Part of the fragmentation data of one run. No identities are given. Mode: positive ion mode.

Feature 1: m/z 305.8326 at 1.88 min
MZ: 175.0853,200.1088,217.1337,218.1344,245.1287,246.1324,270.1925,272.1705,287.1497,288.1549,289.1628,294.1844,304.1759
I: 69,96,463,120,999,236,61,89,76,52,65,87,284

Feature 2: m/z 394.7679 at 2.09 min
MZ: 175.1204,185.1655,198.1240,213.0875,213.1604,216.0974,226.1189,230.1140,240.0979,240.1342,241.0822,258.1078,286.1880,303.2144,323.1704,323.8422,324.1771,327.1302,327.1658,345.1393,355.1594,379.2017,379.6961,380.1961,388.2063
I: 265,865,322,179,225,191,999,177,182,655,225,238,541,437,195,224,219,280,202,206,355,511,307,249,238

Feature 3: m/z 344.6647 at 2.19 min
MZ: 183.1120,185.1653,195.0759,197.1287,200.1414,202.1202,212.1032,223.1556,228.1380,230.1144,231.1159,246.1801,248.1431,253.1671,324.1676,325.1858,327.9494,329.1826,333.1784
I: 226,187,299,135,159,259,212,145,149,999,189,488,133,131,166,215,149,135,343

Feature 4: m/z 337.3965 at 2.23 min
MZ: 173.1295,174.1289,183.1140,185.1653,186.1241,201.1239,214.1196,227.1021,228.1711,238.1569,243.1442,244.1292,250.1564,254.1859,261.1560,262.1585,282.1819,295.1798,312.1715,318.1979,327.9486,328.2039,329.2168,333.1771
I: 339,43,136,156,85,219,51,50,177,41,59,258,46,69,999,127,83,42,38,46,97,37,37,55

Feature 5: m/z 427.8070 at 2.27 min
MZ: 185.1645,226.1185,246.1568,251.1129,309.1772,324.8418,355.1626,356.8554,369.8720,373.6945,385.2291,402.2081,403.8949,404.2287,418.2388,420.2085
I: 582,926,650,329,387,347,384,465,544,369,392,392,852,622,999,478

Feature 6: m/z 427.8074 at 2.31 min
MZ: 185.1651,199.0710,216.0969,226.1194,251.1124,292.7944,333.1780,342.2131,356.8582,357.1884,362.7222,373.7021,385.2268,393.6944,402.7101,403.8914,404.2279,418.2383
I: 999,419,445,907,467,375,388,480,532,353,475,358,523,445,366,393,550,506

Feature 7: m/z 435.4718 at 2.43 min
MZ: 171.1133,173.1288,183.1504,184.1521,196.1087,199.1090,201.1239,211.1451,229.1180,230.1492,240.1345,246.1454,255.1762,256.1758,269.1708,302.6846,310.1759,311.1688,312.6874,325.1887,326.1721,327.2020,328.2068,335.1994,335.7014,337.1859,339.2392,343.1976,344.2001,345.2036,355.1981,379.1984,406.2440,424.2545,427.9053,428.2447
I: 81,166,302,80,71,163,206,432,68,235,60,185,319,75,120,67,60,137,75,108,73,356,61,510,207,125,77,999,165,66,148,66,61,178,91,78

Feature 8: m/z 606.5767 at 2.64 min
MZ: 357.2224,360.1962,400.2647,412.2238,426.2413,451.2620,457.2147,460.2296,474.2398,475.2423,500.7621,504.7403,505.2375,512.7836,513.2786,521.7891,522.2874,524.1933,527.2930,541.3057,548.3024,548.7988,549.2899,557.3079,557.8112,558.3107,561.7578,562.2524,562.7552,583.7758,584.2708,587.3253,597.7705,598.2710,598.7702,600.3059
I: 114,108,150,81,119,76,85,78,206,77,89,112,70,75,85,189,103,205,157,89,111,104,94,999,580,258,102,129,113,72,89,114,167,166,86,85

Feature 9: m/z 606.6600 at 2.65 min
MZ: 254.1257,348.8545,357.2260,360.1982,371.2293,396.2010,400.2644,405.7299,416.8870,417.2215,419.2174,426.2437,451.2622,455.7615,460.2332,464.7673,474.2413,474.9407,475.2818,504.7400,513.2821,521.7903,522.2917,524.1955,527.2906,548.3040,548.8031,549.7405,557.3081,557.8110,558.3129,558.8148,562.2534,587.3271,597.7724,598.2726
I: 70,77,128,86,74,88,125,109,88,77,66,105,69,70,85,67,137,81,73,125,77,190,140,240,94,86,113,77,999,587,168,69,107,109,212,139

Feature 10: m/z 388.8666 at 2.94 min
MZ: 162.1021,166.0610,207.1248,219.1495,221.1170,228.1136,235.1195,236.1231,262.0691,273.1343,274.1378,279.0997,296.1241,301.1298,302.1317,312.1302,316.1771,319.1415,320.1386,334.1891
I: 54,264,383,361,60,183,999,218,72,472,143,47,139,409,73,49,71,89,58,102

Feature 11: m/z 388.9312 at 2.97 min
MZ: 166.0619,197.1271,207.1244,208.1265,219.1504,228.1136,235.1191,236.1209,247.1436,273.1343,274.1375,296.1253,301.1308,302.1328,305.1689,316.1786,319.1401,333.2168,334.1881
I: 188,41,257,41,225,129,999,105,51,435,82,91,348,54,94,43,55,39,54

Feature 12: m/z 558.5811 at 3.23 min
MZ: 213.1246,228.1345,230.1131,244.1288,258.1070,265.1182,266.1213,293.1124,294.1171,311.1690,329.1830,340.1989,341.1855,347.1628,357.1769,364.1501,383.2018,400.2285,421.1703,437.2509,480.2552,481.2575,492.2457,497.2812,498.2865,499.2886,520.2440,553.2902
I: 116,170,95,70,147,626,101,548,68,74,54,112,116,58,92,153,129,302,130,96,230,136,75,999,158,76,90,73

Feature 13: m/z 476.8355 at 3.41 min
MZ: 198.1259,215.1394,226.1176,233.1650,234.1673,244.1677,251.1546,261.1225,261.1596,262.1622,305.1261,309.1796,345.1401,356.8596,357.1868,421.7179,429.7174,437.7242,438.2279,442.2251,442.7180,450.7367,451.2376,465.2449,469.7419
I: 110,281,201,999,277,134,123,145,551,279,121,132,123,117,171,158,117,221,112,123,275,192,327,199,145

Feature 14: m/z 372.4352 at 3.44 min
MZ: 159.1131,173.1286,183.1128,185.0916,185.1648,187.1072,201.1248,213.1582,226.1546,244.1654,245.1693,270.1925,282.1815,283.1821,300.1900,313.1871,331.1965,332.2001,340.1840,340.6835,355.8906,356.2310,359.8995,364.2077
I: 105,94,54,95,66,171,130,77,143,999,104,66,63,58,118,71,511,168,91,104,131,53,57,64

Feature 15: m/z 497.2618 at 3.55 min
MZ: 165.0557,182.0816,185.0925,237.1239,242.1126,253.1663,254.1699,265.1182,268.1699,270.1925,271.1937,283.1290,284.1321,284.1702,315.1657,325.1501,333.2072,333.7103,341.2654,347.2051,347.7049,348.1541,352.2339,369.2609,370.2646,374.7265,383.7323,388.7228,397.7301,398.2310,416.2134,466.2519,479.2616,479.7601
I: 149,593,159,133,159,999,182,164,142,709,131,661,162,92,190,118,157,127,305,179,103,199,177,567,162,107,205,109,177,149,100,116,226,154

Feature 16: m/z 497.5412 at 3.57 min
MZ: 165.0545,182.0820,185.0924,237.1239,242.1138,253.1662,254.1702,265.1181,270.1923,283.1289,315.1655,325.1505,333.2087,341.2659,342.2706,347.2054,348.1540,352.2342,356.2113,361.7198,369.2597,374.7269,383.7310,384.2329,397.7291,398.2303,437.7410,441.9503,442.2844,479.2594,479.7627
I: 137,409,111,123,101,999,181,165,488,529,167,138,115,300,99,259,225,134,123,99,548,101,179,115,198,112,107,481,308,261,129

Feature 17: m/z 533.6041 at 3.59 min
MZ: 199.1082,211.1447,227.1026,229.1194,239.1137,242.1509,249.0993,257.1245,258.1285,259.0920,266.1259,328.1504,340.1483,340.1876,350.1449,356.1444,357.1476,358.1596,367.1721,368.1554,385.1832,403.2130,417.2113,417.7098,426.2145,427.2184,455.2121,456.2166,467.7345,468.2349,469.2278,471.2433,476.7394,477.2407,477.7425,498.2652
I: 287,78,341,82,245,74,119,523,69,211,129,78,84,78,83,561,110,148,188,209,179,90,126,78,111,102,361,70,398,266,107,81,999,619,167,176

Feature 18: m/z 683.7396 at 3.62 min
MZ: 198.1243,199.1811,226.1189,227.1216,227.1755,243.1088,244.0925,261.1195,326.2424,327.2034,341.1451,355.1968,358.1721,359.1743,360.1760,454.2655,457.2397,458.2408
I: 33,38,225,22,132,39,61,94,28,30,115,31,999,177,27,37,118,27

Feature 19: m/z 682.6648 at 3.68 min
MZ: 199.1809,201.1249,226.1189,227.1754,228.1785,254.1134,261.1205,270.1471,279.1341,280.1370,281.1394,296.1963,314.2083,315.2107,348.1543,358.1706,366.1644,366.2178,367.1674,383.2269,384.2317,401.2396,402.2412,417.1761,418.1820,453.1956,453.2408,454.1993,475.2648,534.7621,644.3485,679.3665,680.3696
I: 131,52,47,214,68,29,36,33,999,180,63,126,87,56,28,106,195,32,65,122,52,52,60,55,35,58,39,32,34,32,29,103,74

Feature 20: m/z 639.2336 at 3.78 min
MZ: 185.1281,233.1647,242.1508,243.1080,258.1090,260.1359,260.1975,300.1313,356.1939,369.1403,371.1649,374.8737,407.2650,408.2675,452.2260,452.7294,461.2354,467.2213,470.2911,500.2110,509.7450,512.2855,518.2598,518.2959,536.3069,538.2551,543.2966,546.7666,573.7756,582.2856,582.7889,583.2967,587.2780,600.8169,628.3993,630.3164
I: 547,372,372,500,693,419,809,708,939,580,384,395,740,366,369,452,583,372,553,375,595,413,360,351,755,443,390,387,410,999,866,405,360,378,395,544

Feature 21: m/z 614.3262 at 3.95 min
MZ: 185.1654,213.1595,216.0986,228.1352,241.0802,258.1085,259.0921,276.1193,295.1402,296.1415,299.2082,300.1911,311.1724,313.1503,315.1646,317.2169,329.1808,339.1656,400.2548,402.6984,410.2392,411.2435,412.2181,413.2216,428.2491,429.2485,442.2695,485.2859,513.3378,540.2761,541.3320,542.3130,590.9771,591.3113,612.7980,614.3330
I: 341,526,652,232,204,623,549,508,608,151,166,194,205,988,144,210,560,154,231,157,470,150,713,232,999,352,143,152,223,272,504,147,148,181,150,478

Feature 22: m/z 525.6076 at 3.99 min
MZ: 171.1491,199.1453,213.1235,217.1342,219.1347,235.1192,245.1291,247.1441,252.1346,264.1462,292.1397,303.1634,304.1672,317.1603,317.6615,344.1974,352.6967,353.1988,361.1979,362.2036,366.6942,367.1968,389.1928,390.1939,417.2188,426.2227,426.7258,427.2264,452.7424,458.2498,463.2511,464.2549,486.2432,508.2658,518.7743,519.2781
I: 131,139,74,204,71,105,270,67,101,134,384,999,89,677,294,146,221,118,391,121,229,148,889,237,78,343,114,102,69,71,115,86,83,159,78,69

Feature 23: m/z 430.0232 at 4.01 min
MZ: 169.0961,185.1004,201.1242,210.1604,211.1542,221.0933,228.1687,253.1662,254.1685,257.1779,270.1915,271.1761,279.1822,318.1470,319.1507,322.1846,324.2381,339.2110,340.1972,341.1936,341.2668,342.2703,352.2336,357.2198,368.2748,369.2603,370.2618,385.2217,398.2873,426.2827,427.2823
I: 72,49,79,55,60,55,46,999,252,54,560,69,47,130,73,65,76,69,78,56,123,86,192,60,60,72,59,72,46,155,68

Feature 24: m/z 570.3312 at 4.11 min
MZ: 157.1339,185.1286,199.1077,221.1024,227.1029,229.1175,239.1148,249.1000,257.1240,258.1281,259.0928,266.1241,350.1458,356.1449,357.1474,358.1607,367.1712,368.1562,385.1823,417.2103,417.7115,426.2179,426.7169,427.2176,455.2126,456.2145,467.7344,468.2362,468.7344,476.7400,477.2406,477.7430,498.2665,499.2692,540.2983,568.2959
I: 53,63,123,45,291,43,130,53,296,53,126,51,71,384,94,111,58,102,95,126,59,41,69,108,257,94,178,98,49,999,560,229,69,45,40,83

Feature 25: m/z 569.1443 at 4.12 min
MZ: 185.1298,199.1085,221.1042,227.1028,228.1082,229.1183,239.1143,249.0990,257.1245,258.1286,259.0926,266.1239,350.1457,356.1448,357.1500,358.1606,367.1715,368.1556,385.1830,417.2107,417.7108,426.2159,427.2184,428.2182,455.2132,456.2144,467.7350,468.2352,468.7341,476.7401,477.2420,477.7425,478.2443,480.2569,496.2792,498.2657
I: 44,116,43,260,46,55,101,66,332,47,67,48,68,402,75,83,99,105,117,117,40,51,75,35,226,80,162,70,53,999,460,112,48,35,34,75

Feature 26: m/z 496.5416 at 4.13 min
MZ: 197.1033,199.1806,200.1847,207.1129,211.1444,215.1391,227.1760,228.1788,229.1302,232.1399,233.1649,235.1065,242.1544,249.1594,269.1240,272.1704,277.1542,294.1185,301.1635,303.1781,304.1787,312.1305,329.1580,330.1379,347.1672,348.1844,366.1378,372.1990,373.1826,401.1752,418.2039,419.2070,460.2511,467.7354,476.7389,477.2409
I: 79,605,89,119,72,106,259,91,197,193,64,160,70,137,100,77,112,68,77,999,104,245,75,112,184,75,60,89,67,230,661,149,76,99,340,272

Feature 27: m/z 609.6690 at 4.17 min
MZ: 185.1282,240.1342,258.1444,276.1543,287.1359,295.1396,313.1492,330.1757,332.1959,344.1567,358.1712,391.7441,413.2120,415.1910,434.7303,435.2385,441.2069,443.7346,444.2357,444.7363,445.2366,446.2621,447.2601,460.2466,484.2516,485.2544,488.2649,494.2339,495.2194,512.2456,517.2682,517.7705,518.2704,569.3046,574.3167,583.3188
I: 103,51,91,55,42,39,69,59,78,72,46,39,54,48,50,41,91,999,572,145,54,99,39,49,64,42,62,46,52,138,476,227,70,46,57,46

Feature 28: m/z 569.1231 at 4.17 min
MZ: 185.1277,199.1080,212.1018,227.1023,228.1054,239.1140,242.1481,244.0941,257.1252,259.0909,261.1219,308.1703,324.1196,340.1458,341.1443,351.2145,356.1447,357.1479,358.1686,359.1702,368.1530,379.2074,380.2134,385.1828,417.2094,417.7029,443.7376,444.2364,455.2138,467.7330,468.2307,476.7381,477.2398,477.7411,498.2662,517.2687
I: 91,157,87,230,94,111,84,80,337,109,137,288,93,82,176,112,422,79,254,101,196,290,99,147,115,103,189,145,179,261,117,999,338,143,121,80

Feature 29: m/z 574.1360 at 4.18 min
MZ: 184.1086,209.1037,211.1457,212.1034,227.0668,230.1129,244.0925,261.1196,262.1222,266.1238,280.1671,281.1781,296.1237,298.1756,308.1714,309.1742,324.1176,324.6950,340.1609,341.1447,342.1486,351.2126,358.1712,359.1738,379.2080,380.2104,391.1710,393.2513,395.2348,411.2590,447.2700,448.2665,471.2542,476.2598,477.2648,561.3124
I: 60,83,45,324,67,80,184,396,52,77,70,55,60,106,707,125,138,44,62,394,88,193,999,177,754,139,58,53,63,48,52,48,54,149,45,54

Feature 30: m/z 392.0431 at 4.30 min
MZ: 183.1500,185.1649,197.1294,198.1238,199.0698,199.1812,200.1848,211.1453,213.1606,219.1486,226.0810,226.1193,227.0672,227.1197,227.1756,228.0699,228.1796,229.1816,243.1089,244.0926,245.0981,252.1341,261.1194,262.1222,263.1390,281.2235,312.2299,324.1194,324.2276,326.2431,327.2472,339.2022,341.1459,357.2123,358.1724,359.1768
I: 34,87,74,66,37,554,92,91,122,32,39,300,150,29,999,34,127,35,231,180,40,28,87,33,30,37,48,68,63,394,82,41,259,45,155,31

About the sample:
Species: Sorangium cellulosum
Mass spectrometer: maXis 4G
Sample: extract: culture extract; medium: A medium; method: SPL-MS2; strain: So ceGT47
Project: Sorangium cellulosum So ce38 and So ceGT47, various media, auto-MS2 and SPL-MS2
